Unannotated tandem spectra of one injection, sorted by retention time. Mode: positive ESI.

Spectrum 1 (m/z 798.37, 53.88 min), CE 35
pic 343.30 / 4
pic 571.47 / 3
pic 597.48 / 3
pic 669.48 / 100
pic 726.46 / 3
pic 753.49 / 4
pic 770.50 / 27
pic 779.80 / 3
pic 780.57 / 9
pic 781.49 / 11

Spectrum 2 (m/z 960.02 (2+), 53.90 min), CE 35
pic 765.50 / 54
pic 916.80 / 55
pic 938.48 / 96
pic 944.81 / 60
pic 945.55 / 60
pic 1135.60 / 61
pic 1236.75 / 100
pic 1347.85 / 55
pic 1364.85 / 91
pic 1463.95 / 57

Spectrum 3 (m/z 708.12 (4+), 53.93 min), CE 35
pic 535.58 / 56
pic 585.15 / 77
pic 676.98 / 55
pic 740.40 / 95
pic 776.35 / 100
pic 777.45 / 48
pic 832.51 / 64
pic 833.24 / 68
pic 882.37 / 85
pic 896.01 / 66

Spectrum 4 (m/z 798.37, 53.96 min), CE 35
pic 343.32 / 4
pic 571.40 / 3
pic 597.54 / 3
pic 651.47 / 3
pic 669.43 / 100
pic 726.56 / 3
pic 753.52 / 3
pic 770.45 / 26
pic 780.46 / 9
pic 781.42 / 12

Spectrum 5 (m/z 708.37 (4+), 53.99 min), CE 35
pic 585.06 / 47
pic 677.16 / 86
pic 690.05 / 42
pic 739.74 / 97
pic 775.09 / 95
pic 775.88 / 37
pic 832.02 / 89
pic 862.43 / 47
pic 881.27 / 100
pic 895.37 / 54

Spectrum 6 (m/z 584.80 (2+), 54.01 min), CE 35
pic 343.24 / 43
pic 483.29 / 73
pic 517.40 / 35
pic 526.28 / 100
pic 535.33 / 94
pic 566.33 / 45
pic 567.11 / 63
pic 570.91 / 44
pic 575.90 / 55
pic 614.42 / 69

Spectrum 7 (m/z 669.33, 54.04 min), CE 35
pic 327.20 / 13
pic 343.33 / 29
pic 466.34 / 21
pic 554.43 / 16
pic 571.44 / 19
pic 597.45 / 100
pic 639.39 / 10
pic 647.12 / 10
pic 651.61 / 19
pic 652.43 / 31

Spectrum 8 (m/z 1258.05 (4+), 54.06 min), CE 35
pic 657.32 / 51
pic 1110.70 / 56
pic 1145.73 / 47
pic 1239.52 / 62
pic 1306.80 / 46
pic 1441.06 / 46
pic 1458.54 / 64
pic 1579.85 / 100
pic 1777.42 / 93
pic 1858.58 / 54

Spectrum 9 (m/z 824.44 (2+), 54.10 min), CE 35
pic 636.39 / 34
pic 674.27 / 68
pic 732.66 / 100
pic 765.45 / 71
pic 893.54 / 53
pic 1006.68 / 65
pic 1135.67 / 41
pic 1236.75 / 77
pic 1402.79 / 31
pic 1501.88 / 31

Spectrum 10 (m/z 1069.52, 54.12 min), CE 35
pic 669.58 / 32
pic 980.63 / 7
pic 997.66 / 19
pic 998.72 / 15
pic 1025.07 / 8
pic 1025.74 / 59
pic 1041.11 / 9
pic 1041.72 / 100
pic 1051.63 / 58
pic 1052.69 / 16

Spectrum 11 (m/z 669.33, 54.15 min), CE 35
pic 327.22 / 16
pic 343.25 / 33
pic 466.23 / 18
pic 554.50 / 18
pic 571.47 / 16
pic 597.39 / 100
pic 639.56 / 9
pic 641.49 / 12
pic 651.41 / 18
pic 652.48 / 28

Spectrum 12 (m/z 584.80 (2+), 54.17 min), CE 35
pic 343.30 / 47
pic 483.28 / 82
pic 526.33 / 100
pic 535.35 / 97
pic 566.69 / 87
pic 570.87 / 34
pic 575.97 / 50
pic 614.48 / 62
pic 713.55 / 33
pic 769.44 / 49

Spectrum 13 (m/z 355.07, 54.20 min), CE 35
pic 267.03 / 100
pic 269.11 / 3
pic 284.38 / 5
pic 285.11 / 15
pic 327.10 / 6
pic 336.42 / 2
pic 337.18 / 4
pic 339.15 / 3

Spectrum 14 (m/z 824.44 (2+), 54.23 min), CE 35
pic 636.47 / 34
pic 674.26 / 52
pic 732.67 / 100
pic 765.44 / 55
pic 893.59 / 56
pic 1006.66 / 60
pic 1135.67 / 40
pic 1236.71 / 61
pic 1237.81 / 23
pic 1402.92 / 29

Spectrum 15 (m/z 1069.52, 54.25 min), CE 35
pic 669.42 / 33
pic 954.61 / 7
pic 980.61 / 8
pic 997.64 / 17
pic 998.62 / 16
pic 1025.07 / 13
pic 1025.74 / 55
pic 1041.63 / 100
pic 1051.68 / 45
pic 1052.70 / 12

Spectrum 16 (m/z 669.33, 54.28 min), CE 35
pic 327.26 / 10
pic 343.24 / 29
pic 466.34 / 22
pic 554.43 / 15
pic 571.42 / 16
pic 597.43 / 100
pic 639.48 / 9
pic 641.42 / 13
pic 651.59 / 16
pic 652.44 / 28

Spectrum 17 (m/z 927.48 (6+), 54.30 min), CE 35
pic 798.95 / 51
pic 826.92 / 51
pic 827.69 / 50
pic 894.27 / 87
pic 894.94 / 57
pic 1037.85 / 100
pic 1038.72 / 78
pic 1064.55 / 85
pic 1148.79 / 51
pic 1154.67 / 74

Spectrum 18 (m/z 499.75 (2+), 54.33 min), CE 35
pic 327.16 / 19
pic 343.24 / 17
pic 444.33 / 27
pic 481.34 / 26
pic 482.19 / 56
pic 485.84 / 19
pic 491.06 / 100
pic 669.47 / 43
pic 787.46 / 19
pic 798.52 / 50

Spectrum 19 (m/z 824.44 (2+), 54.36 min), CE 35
pic 636.48 / 43
pic 674.33 / 100
pic 732.53 / 88
pic 733.20 / 59
pic 765.54 / 87
pic 768.26 / 44
pic 893.56 / 73
pic 1006.67 / 77
pic 1135.71 / 61
pic 1236.79 / 82

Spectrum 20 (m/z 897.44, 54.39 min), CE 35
pic 669.42 / 37
pic 770.43 / 3
pic 798.58 / 100
pic 869.55 / 33
pic 879.71 / 3
pic 880.60 / 3

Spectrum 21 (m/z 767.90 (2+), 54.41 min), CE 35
pic 636.47 / 36
pic 674.31 / 100
pic 682.96 / 27
pic 747.40 / 30
pic 893.59 / 55
pic 1006.64 / 70
pic 1135.69 / 27
pic 1236.73 / 32
pic 1289.68 / 29
pic 1388.72 / 31

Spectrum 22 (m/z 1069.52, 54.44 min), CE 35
pic 669.43 / 32
pic 980.67 / 6
pic 997.66 / 15
pic 998.63 / 13
pic 1024.96 / 8
pic 1025.68 / 60
pic 1041.67 / 100
pic 1051.08 / 7
pic 1051.74 / 45
pic 1052.75 / 14

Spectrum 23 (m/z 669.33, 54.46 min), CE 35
pic 327.27 / 14
pic 343.25 / 27
pic 466.30 / 20
pic 554.48 / 15
pic 571.43 / 17
pic 597.46 / 100
pic 624.40 / 9
pic 641.51 / 11
pic 651.39 / 18
pic 652.43 / 34

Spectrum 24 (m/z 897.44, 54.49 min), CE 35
pic 669.42 / 33
pic 770.55 / 2
pic 798.54 / 100
pic 869.53 / 36
pic 879.63 / 2
pic 880.63 / 3

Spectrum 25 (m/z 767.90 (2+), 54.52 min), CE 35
pic 636.37 / 43
pic 673.85 / 42
pic 674.58 / 100
pic 683.34 / 42
pic 747.36 / 32
pic 749.38 / 33
pic 893.56 / 58
pic 1006.62 / 70
pic 1135.73 / 29
pic 1236.79 / 43

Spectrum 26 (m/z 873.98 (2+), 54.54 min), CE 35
pic 636.42 / 51
pic 674.22 / 48
pic 732.73 / 72
pic 765.55 / 65
pic 768.22 / 100
pic 1006.62 / 73
pic 1135.71 / 50
pic 1236.82 / 91
pic 1347.83 / 49
pic 1364.82 / 51

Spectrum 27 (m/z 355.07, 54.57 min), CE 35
pic 267.04 / 100
pic 269.06 / 2
pic 284.26 / 5
pic 285.08 / 14
pic 327.26 / 5
pic 337.12 / 5
pic 339.24 / 3

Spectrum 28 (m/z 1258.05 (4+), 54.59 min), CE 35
pic 657.25 / 32
pic 1185.09 / 73
pic 1404.23 / 47
pic 1458.12 / 100
pic 1482.93 / 32
pic 1514.04 / 45
pic 1580.06 / 65
pic 1777.55 / 30
pic 1858.61 / 33
pic 1859.22 / 38

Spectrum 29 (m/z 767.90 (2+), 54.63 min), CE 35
pic 636.46 / 34
pic 674.33 / 100
pic 683.28 / 33
pic 747.46 / 32
pic 750.41 / 22
pic 893.56 / 52
pic 1006.63 / 59
pic 1236.73 / 33
pic 1289.68 / 24
pic 1388.70 / 26

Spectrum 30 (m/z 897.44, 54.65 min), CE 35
pic 669.50 / 31
pic 770.47 / 3
pic 798.49 / 100
pic 869.59 / 36
pic 879.45 / 3
pic 880.58 / 3

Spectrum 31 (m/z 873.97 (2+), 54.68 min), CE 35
pic 636.52 / 43
pic 674.19 / 33
pic 732.51 / 52
pic 765.44 / 51
pic 768.03 / 92
pic 893.61 / 37
pic 1006.59 / 49
pic 1135.75 / 48
pic 1236.82 / 100
pic 1364.78 / 44

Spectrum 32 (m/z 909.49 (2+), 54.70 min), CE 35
pic 760.30 / 33
pic 765.33 / 48
pic 824.80 / 44
pic 893.63 / 39
pic 1037.55 / 60
pic 1038.61 / 100
pic 1039.70 / 34
pic 1236.71 / 59
pic 1347.88 / 31
pic 1364.76 / 38

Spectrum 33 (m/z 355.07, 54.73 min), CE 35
pic 267.02 / 100
pic 284.25 / 4
pic 284.95 / 16
pic 327.31 / 5
pic 336.30 / 2
pic 337.11 / 5
pic 339.19 / 4

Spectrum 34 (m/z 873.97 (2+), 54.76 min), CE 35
pic 636.47 / 33
pic 732.73 / 64
pic 765.50 / 44
pic 768.27 / 100
pic 893.58 / 30
pic 1006.73 / 52
pic 1135.67 / 36
pic 1236.75 / 79
pic 1237.80 / 41
pic 1364.77 / 29

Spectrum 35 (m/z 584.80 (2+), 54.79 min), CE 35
pic 343.31 / 40
pic 483.28 / 57
pic 517.34 / 30
pic 526.39 / 100
pic 535.40 / 63
pic 566.47 / 85
pic 567.43 / 35
pic 571.00 / 26
pic 575.85 / 43
pic 614.51 / 38

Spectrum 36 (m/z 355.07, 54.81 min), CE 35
pic 267.07 / 100
pic 269.07 / 2
pic 284.26 / 5
pic 285.12 / 16
pic 327.15 / 7
pic 336.16 / 2
pic 337.09 / 6
pic 339.06 / 5

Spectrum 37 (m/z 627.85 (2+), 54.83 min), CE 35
pic 375.39 / 54
pic 463.89 / 39
pic 533.11 / 38
pic 609.23 / 82
pic 619.03 / 63
pic 730.52 / 59
pic 880.45 / 100
pic 944.67 / 43
pic 1008.55 / 61
pic 1107.73 / 78

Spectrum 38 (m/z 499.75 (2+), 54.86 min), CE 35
pic 312.25 / 22
pic 343.21 / 30
pic 444.28 / 32
pic 481.27 / 24
pic 482.19 / 79
pic 485.97 / 25
pic 491.22 / 100
pic 669.47 / 50
pic 787.46 / 36
pic 798.49 / 63

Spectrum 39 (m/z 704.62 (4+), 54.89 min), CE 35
pic 535.34 / 23
pic 585.10 / 42
pic 641.66 / 42
pic 677.12 / 41
pic 732.64 / 77
pic 768.24 / 100
pic 824.71 / 85
pic 874.32 / 65
pic 890.76 / 35
pic 960.31 / 36

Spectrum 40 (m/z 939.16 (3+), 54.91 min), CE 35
pic 585.16 / 42
pic 669.48 / 47
pic 765.41 / 42
pic 1090.93 / 42
pic 1168.79 / 57
pic 1236.71 / 100
pic 1237.75 / 57
pic 1281.78 / 41
pic 1352.81 / 39
pic 1451.93 / 54

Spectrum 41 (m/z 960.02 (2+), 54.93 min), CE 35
pic 765.50 / 67
pic 824.61 / 50
pic 893.66 / 59
pic 939.58 / 60
pic 945.22 / 71
pic 1006.65 / 53
pic 1236.80 / 100
pic 1347.79 / 53
pic 1364.79 / 70
pic 1463.85 / 72

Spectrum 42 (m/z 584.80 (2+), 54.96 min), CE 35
pic 343.21 / 42
pic 483.27 / 65
pic 517.45 / 31
pic 526.33 / 100
pic 535.34 / 70
pic 566.52 / 92
pic 567.42 / 41
pic 570.90 / 26
pic 575.92 / 46
pic 614.45 / 49

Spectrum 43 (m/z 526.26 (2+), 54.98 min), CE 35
pic 343.31 / 33
pic 414.30 / 45
pic 476.72 / 35
pic 481.81 / 42
pic 497.36 / 67
pic 503.59 / 33
pic 508.14 / 65
pic 509.21 / 50
pic 517.39 / 100
pic 952.59 / 83

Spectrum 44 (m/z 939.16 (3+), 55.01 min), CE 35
pic 669.59 / 63
pic 765.45 / 62
pic 1074.51 / 80
pic 1090.96 / 71
pic 1168.73 / 85
pic 1236.71 / 100
pic 1237.65 / 81
pic 1281.78 / 61
pic 1352.85 / 68
pic 1451.95 / 85

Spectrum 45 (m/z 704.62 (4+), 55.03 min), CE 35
pic 585.06 / 54
pic 641.56 / 60
pic 676.92 / 44
pic 732.52 / 81
pic 768.01 / 100
pic 768.61 / 40
pic 824.53 / 80
pic 825.25 / 40
pic 874.34 / 90
pic 890.73 / 47

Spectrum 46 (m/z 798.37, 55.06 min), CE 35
pic 343.23 / 4
pic 597.52 / 3
pic 651.35 / 3
pic 669.39 / 100
pic 726.44 / 3
pic 753.52 / 4
pic 770.54 / 25
pic 780.58 / 9
pic 781.55 / 12

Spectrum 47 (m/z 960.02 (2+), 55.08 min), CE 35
pic 765.44 / 73
pic 893.54 / 55
pic 938.60 / 89
pic 945.11 / 57
pic 1006.69 / 55
pic 1236.78 / 100
pic 1237.74 / 54
pic 1347.68 / 81
pic 1364.77 / 89
pic 1463.85 / 54

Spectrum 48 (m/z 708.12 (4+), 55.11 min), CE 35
pic 535.42 / 49
pic 641.56 / 58
pic 739.65 / 72
pic 740.45 / 83
pic 775.26 / 100
pic 776.03 / 95
pic 831.78 / 86
pic 881.31 / 61
pic 882.09 / 63
pic 895.99 / 84

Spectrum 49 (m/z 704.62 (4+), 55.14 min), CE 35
pic 535.32 / 26
pic 585.08 / 39
pic 641.60 / 35
pic 677.17 / 49
pic 732.71 / 87
pic 768.18 / 100
pic 824.73 / 87
pic 874.31 / 79
pic 890.72 / 43
pic 960.41 / 40

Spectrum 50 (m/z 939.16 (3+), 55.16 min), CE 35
pic 669.42 / 62
pic 893.51 / 49
pic 1069.62 / 53
pic 1091.00 / 68
pic 1168.83 / 64
pic 1236.91 / 100
pic 1237.84 / 60
pic 1281.85 / 48
pic 1352.87 / 51
pic 1451.96 / 72

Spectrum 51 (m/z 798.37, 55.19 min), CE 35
pic 343.27 / 4
pic 456.28 / 2
pic 571.40 / 3
pic 597.39 / 3
pic 669.44 / 100
pic 726.52 / 3
pic 753.54 / 4
pic 770.50 / 28
pic 780.42 / 11
pic 781.52 / 11

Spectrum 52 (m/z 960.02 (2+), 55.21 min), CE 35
pic 765.49 / 47
pic 824.70 / 62
pic 893.50 / 62
pic 939.21 / 86
pic 1006.72 / 59
pic 1236.70 / 100
pic 1237.76 / 45
pic 1347.71 / 71
pic 1364.77 / 68
pic 1463.83 / 62

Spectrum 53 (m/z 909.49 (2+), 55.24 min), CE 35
pic 765.48 / 62
pic 824.77 / 67
pic 893.63 / 59
pic 1006.62 / 49
pic 1038.61 / 49
pic 1135.61 / 44
pic 1236.73 / 100
pic 1237.79 / 68
pic 1347.83 / 51
pic 1364.81 / 62

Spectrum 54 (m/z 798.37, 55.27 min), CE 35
pic 343.19 / 3
pic 571.49 / 3
pic 597.45 / 3
pic 651.47 / 3
pic 669.45 / 100
pic 726.57 / 3
pic 753.42 / 3
pic 770.47 / 26
pic 780.57 / 8
pic 781.52 / 11

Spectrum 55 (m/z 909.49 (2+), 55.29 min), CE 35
pic 765.56 / 34
pic 824.65 / 40
pic 893.63 / 37
pic 1006.72 / 37
pic 1037.70 / 48
pic 1038.67 / 100
pic 1039.75 / 30
pic 1135.57 / 31
pic 1236.85 / 53
pic 1364.81 / 37

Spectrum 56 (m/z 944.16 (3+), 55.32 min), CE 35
pic 669.53 / 17
pic 779.55 / 11
pic 797.58 / 18
pic 923.45 / 100
pic 1082.11 / 14
pic 1090.99 / 15
pic 1125.67 / 11
pic 1168.76 / 12
pic 1352.89 / 11
pic 1451.89 / 12

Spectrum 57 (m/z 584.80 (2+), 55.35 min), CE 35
pic 343.28 / 42
pic 483.27 / 67
pic 517.29 / 35
pic 526.30 / 100
pic 535.42 / 82
pic 566.20 / 57
pic 567.15 / 81
pic 576.02 / 44
pic 614.50 / 60
pic 769.71 / 34

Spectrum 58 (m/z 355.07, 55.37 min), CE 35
pic 267.01 / 100
pic 284.84 / 21
pic 327.14 / 6
pic 336.33 / 2
pic 337.08 / 4
pic 339.15 / 4

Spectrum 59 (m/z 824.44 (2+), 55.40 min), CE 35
pic 636.43 / 35
pic 674.24 / 52
pic 723.71 / 27
pic 732.73 / 100
pic 765.41 / 77
pic 893.59 / 60
pic 1006.66 / 64
pic 1135.65 / 54
pic 1236.76 / 78
pic 1402.88 / 38

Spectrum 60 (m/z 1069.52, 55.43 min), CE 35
pic 669.41 / 30
pic 954.72 / 5
pic 980.68 / 5
pic 997.59 / 19
pic 998.70 / 13
pic 1023.70 / 5
pic 1025.62 / 68
pic 1041.72 / 100
pic 1051.66 / 55
pic 1052.62 / 12

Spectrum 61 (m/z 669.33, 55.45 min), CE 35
pic 327.28 / 11
pic 343.23 / 29
pic 466.29 / 23
pic 554.46 / 10
pic 571.43 / 20
pic 597.42 / 100
pic 624.39 / 10
pic 647.14 / 8
pic 651.41 / 19
pic 652.41 / 28

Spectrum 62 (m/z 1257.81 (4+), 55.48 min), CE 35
pic 1185.21 / 100
pic 1185.95 / 50
pic 1323.12 / 49
pic 1458.07 / 70
pic 1513.74 / 56
pic 1580.98 / 61
pic 1602.95 / 51
pic 1777.43 / 95
pic 1785.45 / 57
pic 1858.34 / 81

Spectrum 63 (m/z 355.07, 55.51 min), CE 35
pic 267.03 / 100
pic 269.16 / 2
pic 284.35 / 5
pic 285.08 / 14
pic 327.29 / 5
pic 337.15 / 4
pic 339.13 / 4

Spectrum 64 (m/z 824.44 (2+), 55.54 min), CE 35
pic 636.40 / 30
pic 673.93 / 33
pic 674.64 / 40
pic 732.72 / 100
pic 765.38 / 69
pic 893.53 / 65
pic 1006.67 / 64
pic 1135.70 / 39
pic 1236.78 / 67
pic 1402.84 / 33

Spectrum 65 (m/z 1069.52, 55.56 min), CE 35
pic 669.47 / 32
pic 954.75 / 7
pic 980.69 / 8
pic 997.71 / 18
pic 998.75 / 15
pic 1024.94 / 12
pic 1025.63 / 57
pic 1041.76 / 100
pic 1051.64 / 56
pic 1052.79 / 18

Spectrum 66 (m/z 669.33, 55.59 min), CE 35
pic 327.27 / 12
pic 343.27 / 36
pic 466.26 / 24
pic 554.42 / 21
pic 571.47 / 19
pic 597.48 / 100
pic 639.48 / 11
pic 641.57 / 13
pic 651.41 / 17
pic 652.38 / 30

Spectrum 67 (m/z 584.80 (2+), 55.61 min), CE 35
pic 343.41 / 38
pic 483.30 / 71
pic 526.36 / 100
pic 535.39 / 84
pic 565.92 / 38
pic 566.77 / 64
pic 567.53 / 29
pic 575.94 / 31
pic 614.46 / 65
pic 769.76 / 32

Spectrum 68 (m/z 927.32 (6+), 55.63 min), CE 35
pic 826.98 / 81
pic 894.25 / 76
pic 895.25 / 60
pic 1037.75 / 64
pic 1038.78 / 73
pic 1064.44 / 53
pic 1065.30 / 57
pic 1154.72 / 100
pic 1192.29 / 81
pic 1201.41 / 50

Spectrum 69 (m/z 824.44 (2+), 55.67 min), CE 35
pic 636.49 / 38
pic 674.24 / 53
pic 732.74 / 100
pic 765.39 / 69
pic 893.60 / 61
pic 1006.69 / 61
pic 1135.73 / 51
pic 1236.76 / 73
pic 1402.82 / 41
pic 1501.89 / 30

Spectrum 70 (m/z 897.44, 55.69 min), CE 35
pic 669.54 / 33
pic 770.53 / 3
pic 798.48 / 100
pic 869.58 / 31
pic 879.61 / 3
pic 880.49 / 3

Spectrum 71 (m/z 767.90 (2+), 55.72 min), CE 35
pic 636.49 / 36
pic 674.28 / 100
pic 683.00 / 25
pic 749.53 / 27
pic 758.98 / 27
pic 893.53 / 57
pic 1006.66 / 60
pic 1135.68 / 26
pic 1236.76 / 35
pic 1388.83 / 24

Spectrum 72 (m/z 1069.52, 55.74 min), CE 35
pic 669.50 / 28
pic 980.68 / 8
pic 997.65 / 15
pic 998.65 / 13
pic 1025.09 / 12
pic 1025.69 / 50
pic 1041.63 / 100
pic 1051.13 / 9
pic 1051.74 / 45
pic 1052.76 / 11

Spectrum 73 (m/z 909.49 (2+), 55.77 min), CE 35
pic 732.74 / 50
pic 765.52 / 69
pic 825.24 / 65
pic 893.53 / 85
pic 1006.68 / 78
pic 1038.62 / 56
pic 1236.69 / 100
pic 1237.74 / 64
pic 1347.77 / 56
pic 1364.87 / 81

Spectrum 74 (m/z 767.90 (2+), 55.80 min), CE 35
pic 636.51 / 33
pic 665.41 / 30
pic 674.32 / 100
pic 682.99 / 29
pic 749.63 / 26
pic 893.62 / 50
pic 1006.68 / 62
pic 1236.72 / 38
pic 1289.71 / 24
pic 1388.75 / 28

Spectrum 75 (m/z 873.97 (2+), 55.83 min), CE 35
pic 636.43 / 56
pic 732.55 / 42
pic 765.50 / 59
pic 768.00 / 67
pic 768.69 / 61
pic 893.53 / 40
pic 1006.72 / 46
pic 1135.71 / 46
pic 1236.78 / 100
pic 1237.79 / 46

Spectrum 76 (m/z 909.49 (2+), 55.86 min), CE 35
pic 765.45 / 90
pic 824.79 / 100
pic 893.73 / 71
pic 1006.72 / 80
pic 1038.72 / 52
pic 1039.73 / 57
pic 1135.71 / 51
pic 1236.69 / 99
pic 1237.75 / 71
pic 1364.82 / 67

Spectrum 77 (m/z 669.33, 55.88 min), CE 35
pic 327.29 / 12
pic 343.30 / 34
pic 466.30 / 23
pic 554.41 / 14
pic 571.42 / 17
pic 597.43 / 100
pic 641.37 / 11
pic 650.77 / 10
pic 651.51 / 15
pic 652.51 / 38

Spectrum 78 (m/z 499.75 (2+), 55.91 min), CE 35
pic 312.21 / 25
pic 343.21 / 28
pic 444.38 / 32
pic 481.22 / 28
pic 482.17 / 63
pic 490.86 / 100
pic 491.50 / 40
pic 669.45 / 57
pic 787.50 / 28
pic 798.48 / 55

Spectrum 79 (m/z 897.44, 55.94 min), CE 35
pic 669.44 / 36
pic 770.47 / 2
pic 797.92 / 9
pic 798.53 / 100
pic 869.54 / 38
pic 879.57 / 4
pic 880.58 / 3

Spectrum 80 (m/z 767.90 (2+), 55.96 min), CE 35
pic 636.43 / 64
pic 673.90 / 64
pic 674.60 / 100
pic 683.19 / 61
pic 747.50 / 38
pic 893.54 / 82
pic 1006.73 / 95
pic 1236.74 / 57
pic 1289.71 / 42
pic 1388.82 / 37

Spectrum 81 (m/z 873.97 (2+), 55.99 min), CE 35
pic 636.48 / 47
pic 732.70 / 65
pic 765.39 / 67
pic 768.01 / 57
pic 768.73 / 58
pic 893.66 / 41
pic 1006.73 / 66
pic 1236.78 / 100
pic 1237.79 / 55
pic 1364.82 / 62

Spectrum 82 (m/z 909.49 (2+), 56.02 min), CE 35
pic 761.46 / 32
pic 765.56 / 33
pic 768.36 / 35
pic 893.63 / 42
pic 1006.65 / 40
pic 1037.60 / 53
pic 1038.69 / 100
pic 1039.68 / 31
pic 1236.77 / 60
pic 1364.80 / 38

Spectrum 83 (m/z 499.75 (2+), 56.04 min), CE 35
pic 343.20 / 29
pic 444.37 / 31
pic 481.29 / 49
pic 482.21 / 56
pic 490.83 / 100
pic 491.50 / 48
pic 543.44 / 25
pic 669.44 / 48
pic 787.47 / 27
pic 798.52 / 71

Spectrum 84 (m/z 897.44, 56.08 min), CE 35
pic 669.51 / 32
pic 768.53 / 2
pic 770.53 / 3
pic 798.50 / 100
pic 869.55 / 33
pic 879.54 / 3
pic 880.59 / 3

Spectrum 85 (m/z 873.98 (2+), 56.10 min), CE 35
pic 636.47 / 48
pic 732.58 / 53
pic 765.53 / 74
pic 768.00 / 69
pic 1006.62 / 65
pic 1111.89 / 33
pic 1135.66 / 57
pic 1236.70 / 100
pic 1237.70 / 35
pic 1364.78 / 51

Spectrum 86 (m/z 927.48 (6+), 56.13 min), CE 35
pic 826.98 / 65
pic 894.30 / 100
pic 894.95 / 52
pic 1037.65 / 86
pic 1038.64 / 81
pic 1064.75 / 54
pic 1148.65 / 59
pic 1154.15 / 56
pic 1155.09 / 78
pic 1201.23 / 74

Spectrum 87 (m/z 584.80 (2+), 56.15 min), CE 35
pic 343.24 / 38
pic 483.29 / 57
pic 526.39 / 100
pic 535.38 / 67
pic 566.33 / 61
pic 567.23 / 55
pic 576.05 / 35
pic 614.51 / 51
pic 713.58 / 29
pic 1051.76 / 29

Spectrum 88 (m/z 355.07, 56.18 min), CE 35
pic 267.00 / 100
pic 268.95 / 3
pic 284.26 / 3
pic 284.88 / 16
pic 327.24 / 5
pic 336.32 / 4
pic 337.19 / 5
pic 339.05 / 5

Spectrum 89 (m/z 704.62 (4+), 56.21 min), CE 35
pic 585.03 / 42
pic 641.67 / 38
pic 677.09 / 37
pic 732.72 / 79
pic 768.21 / 100
pic 824.54 / 62
pic 825.17 / 25
pic 874.34 / 69
pic 890.71 / 38
pic 960.39 / 37

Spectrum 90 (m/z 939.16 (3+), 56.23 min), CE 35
pic 669.48 / 62
pic 765.48 / 45
pic 1006.68 / 38
pic 1069.65 / 42
pic 1168.76 / 61
pic 1236.65 / 100
pic 1237.66 / 65
pic 1281.81 / 44
pic 1352.90 / 50
pic 1451.97 / 64

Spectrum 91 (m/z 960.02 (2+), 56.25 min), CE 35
pic 765.50 / 50
pic 824.82 / 58
pic 893.68 / 49
pic 938.43 / 51
pic 939.35 / 56
pic 945.06 / 100
pic 1236.80 / 96
pic 1364.86 / 65
pic 1463.98 / 59
pic 1534.86 / 50

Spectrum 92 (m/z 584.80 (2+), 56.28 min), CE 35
pic 343.16 / 41
pic 483.35 / 74
pic 526.24 / 100
pic 535.38 / 68
pic 566.47 / 74
pic 567.31 / 43
pic 570.89 / 36
pic 575.94 / 55
pic 614.47 / 63
pic 769.39 / 35

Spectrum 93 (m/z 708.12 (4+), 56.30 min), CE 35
pic 535.40 / 57
pic 585.00 / 64
pic 677.14 / 60
pic 739.75 / 88
pic 740.71 / 54
pic 774.98 / 72
pic 775.92 / 100
pic 832.44 / 91
pic 881.98 / 73
pic 895.59 / 65

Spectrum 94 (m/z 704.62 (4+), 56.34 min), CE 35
pic 535.32 / 23
pic 584.94 / 43
pic 641.46 / 36
pic 677.12 / 41
pic 732.57 / 55
pic 768.23 / 100
pic 824.80 / 86
pic 874.40 / 62
pic 890.72 / 39
pic 960.38 / 38

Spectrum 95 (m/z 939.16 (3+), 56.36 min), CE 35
pic 669.49 / 61
pic 765.50 / 45
pic 893.54 / 48
pic 1074.97 / 47
pic 1168.73 / 62
pic 1236.84 / 100
pic 1237.95 / 59
pic 1281.82 / 48
pic 1352.85 / 50
pic 1451.95 / 56

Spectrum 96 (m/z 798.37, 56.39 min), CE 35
pic 343.27 / 3
pic 571.54 / 3
pic 597.48 / 3
pic 651.50 / 3
pic 669.46 / 100
pic 726.53 / 3
pic 753.59 / 4
pic 770.54 / 25
pic 780.56 / 9
pic 781.50 / 12

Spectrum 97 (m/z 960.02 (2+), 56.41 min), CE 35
pic 765.48 / 54
pic 824.90 / 49
pic 939.05 / 58
pic 945.28 / 50
pic 1006.65 / 61
pic 1236.74 / 100
pic 1237.81 / 54
pic 1347.92 / 54
pic 1364.84 / 73
pic 1463.87 / 49

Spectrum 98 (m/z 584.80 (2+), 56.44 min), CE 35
pic 343.25 / 52
pic 483.26 / 87
pic 517.27 / 49
pic 526.28 / 100
pic 535.37 / 96
pic 566.26 / 64
pic 567.10 / 88
pic 575.98 / 54
pic 614.55 / 80
pic 769.79 / 44

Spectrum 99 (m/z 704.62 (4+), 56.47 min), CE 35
pic 584.98 / 48
pic 641.67 / 52
pic 677.19 / 59
pic 732.73 / 92
pic 767.98 / 76
pic 768.62 / 36
pic 824.76 / 100
pic 874.08 / 49
pic 890.74 / 42
pic 960.32 / 42

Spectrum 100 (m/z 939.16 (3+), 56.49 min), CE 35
pic 669.50 / 54
pic 765.43 / 43
pic 1074.31 / 43
pic 1090.73 / 51
pic 1168.74 / 73
pic 1236.68 / 100
pic 1237.62 / 77
pic 1281.86 / 57
pic 1352.87 / 57
pic 1451.95 / 64

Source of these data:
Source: Homo sapiens
MS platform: Thermo LTQ XL
Fraction: gel slice J
Treatment: exercise on treadmill
Method: gel loaded with 2ug_Protein
Material: sweat
Run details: chromatography: Reversed phase; Easy-Spray PepMap 50µm x 150µm, 100Å, 2µm
Title: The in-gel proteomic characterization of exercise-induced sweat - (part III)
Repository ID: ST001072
